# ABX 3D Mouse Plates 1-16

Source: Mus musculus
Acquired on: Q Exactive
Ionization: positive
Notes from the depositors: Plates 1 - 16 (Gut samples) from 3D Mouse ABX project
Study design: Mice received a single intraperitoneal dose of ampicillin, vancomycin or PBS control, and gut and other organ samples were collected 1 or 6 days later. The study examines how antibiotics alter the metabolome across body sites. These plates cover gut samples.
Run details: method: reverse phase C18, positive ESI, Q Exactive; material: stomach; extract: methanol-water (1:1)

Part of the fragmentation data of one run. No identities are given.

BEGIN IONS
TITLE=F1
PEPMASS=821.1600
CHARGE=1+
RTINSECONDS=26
81.0894 8
91.9314 9
118.8830 7
171.9407 7
214.9627 11
274.9756 10
316.9897 27
332.3220 9
334.9969 10
359.0064 86
415.4091 9
419.0257 13
447.7388 8
479.0408 100
END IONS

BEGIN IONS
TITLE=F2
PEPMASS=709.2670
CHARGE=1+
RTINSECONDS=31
118.0652 1
132.0810 1
144.0811 3
146.0603 17
159.0924 3
188.0710 100
189.0744 5
205.0977 32
206.1007 2
END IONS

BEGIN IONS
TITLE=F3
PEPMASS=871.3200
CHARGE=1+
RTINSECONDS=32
89.9724 4
94.9482 5
145.8136 5
146.0601 11
188.0708 100
205.0978 46
274.3023 5
374.7737 4
450.0835 4
461.9350 5
526.2575 5
END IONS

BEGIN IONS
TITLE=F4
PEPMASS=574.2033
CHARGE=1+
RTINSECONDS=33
118.1168 2
120.0816 2
146.0601 16
162.0555 9
188.0710 100
189.0742 7
190.0506 3
205.0977 27
208.0610 7
353.1664 2
408.8784 2
END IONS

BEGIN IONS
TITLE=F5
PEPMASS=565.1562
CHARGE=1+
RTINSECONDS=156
70.0656 27
72.0813 12
86.0969 10
295.0600 62
307.0604 35
321.0760 9
325.0720 81
335.0928 20
337.0715 62
349.0724 86
351.0890 17
361.0694 38
363.0878 11
367.0837 6
373.0709 12
379.0817 100
391.0826 87
397.0938 31
403.0807 12
409.0925 83
421.0917 11
427.1063 47
428.1072 7
433.0935 31
439.1057 9
445.1022 6
451.1026 23
457.1125 21
463.1044 9
469.1142 10
475.1070 9
481.1124 32
493.1142 9
499.1236 19
511.1207 49
529.1323 30
END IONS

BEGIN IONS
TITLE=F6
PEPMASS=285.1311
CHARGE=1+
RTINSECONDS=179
70.0656 8
86.0966 13
126.9238 3
130.0656 27
285.1310 100
END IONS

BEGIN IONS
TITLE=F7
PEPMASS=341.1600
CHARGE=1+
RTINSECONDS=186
64.0239 6
70.0656 22
86.0967 10
147.0444 6
248.9392 7
341.1575 100
END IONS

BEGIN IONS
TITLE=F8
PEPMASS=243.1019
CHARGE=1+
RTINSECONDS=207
70.0656 4
81.9011 3
86.0212 4
96.1101 4
108.9589 4
121.0653 4
131.0501 4
143.0860 7
165.0704 7
166.0779 63
171.1159 7
172.0882 5
181.1019 57
184.0886 18
195.8795 4
199.1119 43
200.1159 5
215.1075 6
216.0811 5
225.0921 28
237.9105 6
243.1049 100
END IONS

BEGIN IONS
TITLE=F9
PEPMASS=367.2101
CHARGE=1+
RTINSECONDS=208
70.0986 6
76.0569 6
116.9855 6
147.0446 9
242.9809 7
246.1445 6
253.2994 7
275.7227 7
367.2099 100
END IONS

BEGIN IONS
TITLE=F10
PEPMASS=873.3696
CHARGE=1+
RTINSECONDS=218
70.0657 7
72.0810 1
84.0447 2
86.0969 1
101.0713 3
433.1742 21
434.1775 3
463.1850 100
464.1874 11
END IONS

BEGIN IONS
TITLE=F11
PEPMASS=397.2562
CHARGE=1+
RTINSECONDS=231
66.0806 4
79.0542 5
135.0798 5
268.1934 5
330.1503 6
397.2591 100
END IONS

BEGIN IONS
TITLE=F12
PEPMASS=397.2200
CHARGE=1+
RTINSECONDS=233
121.1020 26
200.7676 31
397.2178 100
END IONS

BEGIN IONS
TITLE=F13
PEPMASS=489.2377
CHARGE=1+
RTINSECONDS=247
200.1520 6
229.0753 27
247.0859 22
269.1070 25
287.1143 7
333.1745 26
351.1859 32
357.0034 6
369.1965 100
370.2001 8
387.2055 36
443.2327 10
END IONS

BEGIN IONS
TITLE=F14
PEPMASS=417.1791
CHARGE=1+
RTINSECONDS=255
62.0357 3
70.0655 14
73.1061 3
167.0705 17
181.0506 5
196.8456 3
318.2954 4
384.7700 4
399.3224 7
417.1801 100
END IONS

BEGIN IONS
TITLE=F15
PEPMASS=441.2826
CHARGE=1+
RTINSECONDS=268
106.9722 1
117.0337 1
145.0290 9
146.0327 1
177.0551 38
178.0578 1
265.1559 6
330.1711 1
341.1941 1
388.3751 1
441.2838 100
END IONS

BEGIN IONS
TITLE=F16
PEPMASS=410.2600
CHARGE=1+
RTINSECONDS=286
51.0251 3
97.0924 3
156.1644 4
369.1977 6
410.2607 100
END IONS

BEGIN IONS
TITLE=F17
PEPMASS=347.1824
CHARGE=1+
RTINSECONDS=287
72.0810 5
159.9198 3
261.1465 40
347.1835 100
END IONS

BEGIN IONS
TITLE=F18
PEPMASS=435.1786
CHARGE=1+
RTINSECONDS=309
58.0613 6
62.9822 26
125.9364 12
126.9441 13
143.0170 6
255.0913 6
261.1079 12
346.1956 7
424.2454 7
429.0757 6
435.1793 100
END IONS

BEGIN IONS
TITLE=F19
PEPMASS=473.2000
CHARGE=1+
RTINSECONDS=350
58.0050 4
70.9216 4
70.9313 4
154.9422 11
172.9526 39
184.0732 6
190.9638 7
210.9681 20
223.7972 5
228.9786 27
319.1962 23
337.2059 35
455.1887 21
473.1984 100
END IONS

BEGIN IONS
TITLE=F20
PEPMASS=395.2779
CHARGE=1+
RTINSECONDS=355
394.2654 28
395.2773 100
END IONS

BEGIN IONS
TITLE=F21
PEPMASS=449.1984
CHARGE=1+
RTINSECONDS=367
110.9070 2
136.9321 4
154.9417 24
172.9529 81
190.9636 30
210.9689 37
228.9794 42
246.9915 7
336.3819 2
393.1711 11
431.1879 4
449.1987 100
END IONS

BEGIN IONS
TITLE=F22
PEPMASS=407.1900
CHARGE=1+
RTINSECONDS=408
55.9350 1
72.9375 2
90.9479 3
108.9585 2
146.9742 2
165.9717 1
199.0058 1
215.0525 2
223.0425 2
227.0521 2
229.0693 1
237.0583 2
241.0515 4
255.0669 3
265.0898 2
275.0722 2
278.0960 2
281.0998 3
283.1158 3
329.1207 8
331.1361 13
332.1461 4
333.1519 100
334.1552 15
407.1878 4
END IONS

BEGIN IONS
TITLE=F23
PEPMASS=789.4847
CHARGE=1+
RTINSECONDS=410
184.0745 8
317.1796 100
318.1829 7
335.1905 29
336.1914 2
358.2098 1
391.2172 24
392.2216 1
402.0005 1
437.2224 5
END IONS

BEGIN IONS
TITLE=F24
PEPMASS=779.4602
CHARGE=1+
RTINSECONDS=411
74.0810 3
86.0966 3
119.1336 3
119.9737 2
292.0402 3
317.1797 100
318.1825 10
335.1902 28
356.3248 3
391.2159 26
566.5364 3
648.2294 3
END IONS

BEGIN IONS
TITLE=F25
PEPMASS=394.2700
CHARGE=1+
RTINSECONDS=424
77.8975 30
108.0837 27
155.0105 100
169.0605 30
END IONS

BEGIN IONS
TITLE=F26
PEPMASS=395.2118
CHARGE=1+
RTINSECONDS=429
56.9655 3
84.9600 76
102.9704 16
169.0522 2
377.1544 5
377.2012 100
378.2058 11
395.2147 6
END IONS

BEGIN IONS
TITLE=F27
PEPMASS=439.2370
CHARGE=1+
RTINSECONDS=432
56.9655 1
319.1953 80
320.1976 7
321.2108 1
337.2060 100
338.2097 11
355.2164 4
360.2239 3
393.2324 10
END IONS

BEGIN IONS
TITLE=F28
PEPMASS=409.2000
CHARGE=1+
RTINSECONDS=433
72.9375 1
90.9480 2
146.9743 2
165.0002 1
165.0358 1
215.0536 1
237.0577 3
241.0517 1
243.0685 2
255.0675 4
281.0994 2
283.1155 3
285.1309 2
329.1204 2
331.1365 8
333.1519 24
334.1584 3
335.1677 100
336.1707 10
351.1624 3
353.1791 3
376.1952 2
409.2050 5
END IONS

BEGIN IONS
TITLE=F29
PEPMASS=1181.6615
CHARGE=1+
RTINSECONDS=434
94.1204 4
329.1558 6
331.1732 100
332.1771 6
335.1696 31
435.0931 33
437.1096 16
682.3409 5
709.3620 7
END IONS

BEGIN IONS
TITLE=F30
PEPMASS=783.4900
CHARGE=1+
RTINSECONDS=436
60.9272 2
184.0746 8
319.1945 84
320.1984 2
337.2056 100
338.2102 5
393.2315 44
429.2097 9
519.9045 2
553.1988 2
616.2461 3
637.3953 3
END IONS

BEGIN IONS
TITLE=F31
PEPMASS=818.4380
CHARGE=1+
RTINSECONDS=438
62.9824 14
88.9976 18
145.9990 1
162.9085 2
165.9312 4
191.1663 1
199.7779 1
265.1699 1
323.1976 5
325.2121 100
326.2169 8
410.1486 2
425.1838 1
428.1604 13
452.1633 5
466.1778 2
482.1755 2
745.4068 2
818.4402 17
END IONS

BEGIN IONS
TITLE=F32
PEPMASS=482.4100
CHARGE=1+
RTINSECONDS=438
87.0439 2
89.0600 100
90.0636 1
104.1075 3
107.0702 2
133.0862 62
142.0040 1
148.8599 2
177.1129 20
195.1228 2
205.8849 2
221.1380 3
239.1496 2
283.1471 3
283.1758 51
END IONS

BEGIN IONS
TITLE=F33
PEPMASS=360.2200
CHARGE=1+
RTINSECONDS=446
56.9655 3
58.0545 3
71.9352 3
91.0544 4
315.6609 4
319.1948 70
337.2055 100
338.2090 14
END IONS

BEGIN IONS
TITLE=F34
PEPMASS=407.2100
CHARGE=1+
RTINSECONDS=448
50.0566 3
59.0872 4
171.8577 4
232.0610 4
237.0595 5
253.0755 6
281.1214 6
289.8564 5
329.1439 6
331.1575 8
333.1756 100
334.1713 39
335.1669 89
347.2549 7
394.8875 4
END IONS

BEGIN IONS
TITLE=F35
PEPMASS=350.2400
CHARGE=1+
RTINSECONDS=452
65.9637 7
67.0544 8
71.0858 8
85.9962 7
93.0701 8
112.0285 12
121.1009 7
148.9180 10
209.1158 8
231.1438 11
276.3266 9
350.2393 100
END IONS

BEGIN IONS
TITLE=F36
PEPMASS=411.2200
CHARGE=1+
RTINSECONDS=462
55.9350 2
69.0704 1
72.9375 4
90.9480 4
108.9590 1
128.9635 2
134.9745 1
146.9743 10
151.0211 1
151.9773 2
164.9851 3
165.0361 1
179.0522 1
237.0583 3
238.0654 2
243.0672 1
251.0731 3
252.0807 1
255.0687 4
257.0835 5
269.0847 3
331.1365 3
333.1519 11
334.1577 4
335.1677 52
336.1711 12
337.1831 82
338.1858 9
351.1640 2
353.1786 9
354.1925 1
355.1942 100
356.1970 12
378.2102 5
393.2089 2
411.2194 10
END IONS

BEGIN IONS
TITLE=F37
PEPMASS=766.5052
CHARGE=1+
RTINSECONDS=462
55.9350 5
69.0704 2
72.9377 3
90.9479 7
129.9712 3
131.9872 2
133.9666 2
151.9770 7
184.0739 3
185.9981 2
238.0655 9
251.0736 2
252.0811 8
255.0697 2
256.0764 15
257.0807 3
266.0966 3
269.0845 3
270.0924 9
278.0947 2
280.1121 3
307.1367 3
332.1447 2
333.1490 6
334.1595 13
335.1659 22
336.1750 100
337.1821 39
338.1878 3
339.2908 42
340.2916 3
354.1856 10
355.1943 41
356.1972 3
410.2129 23
411.2201 11
END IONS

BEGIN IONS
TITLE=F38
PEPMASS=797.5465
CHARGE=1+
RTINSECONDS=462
70.9578 1
116.0753 1
130.0897 1
184.0740 2
212.0799 2
321.2104 35
321.2445 2
322.2146 5
337.2072 2
338.2099 2
339.2216 100
340.2251 7
357.2326 7
395.2486 23
441.2531 15
462.2744 1
784.8027 1
END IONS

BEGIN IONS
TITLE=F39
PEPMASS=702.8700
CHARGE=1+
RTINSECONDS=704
57.0821 2
59.0497 2
90.9769 52
146.0629 2
155.8876 2
158.9646 51
226.9523 100
294.9386 4
312.8800 2
362.9268 17
END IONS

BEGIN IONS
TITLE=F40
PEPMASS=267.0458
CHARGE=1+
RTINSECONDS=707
50.0395 4
62.9822 29
90.9769 73
104.9926 100
107.0084 11
136.0617 5
147.0034 24
158.9648 11
177.0144 26
267.0459 36
END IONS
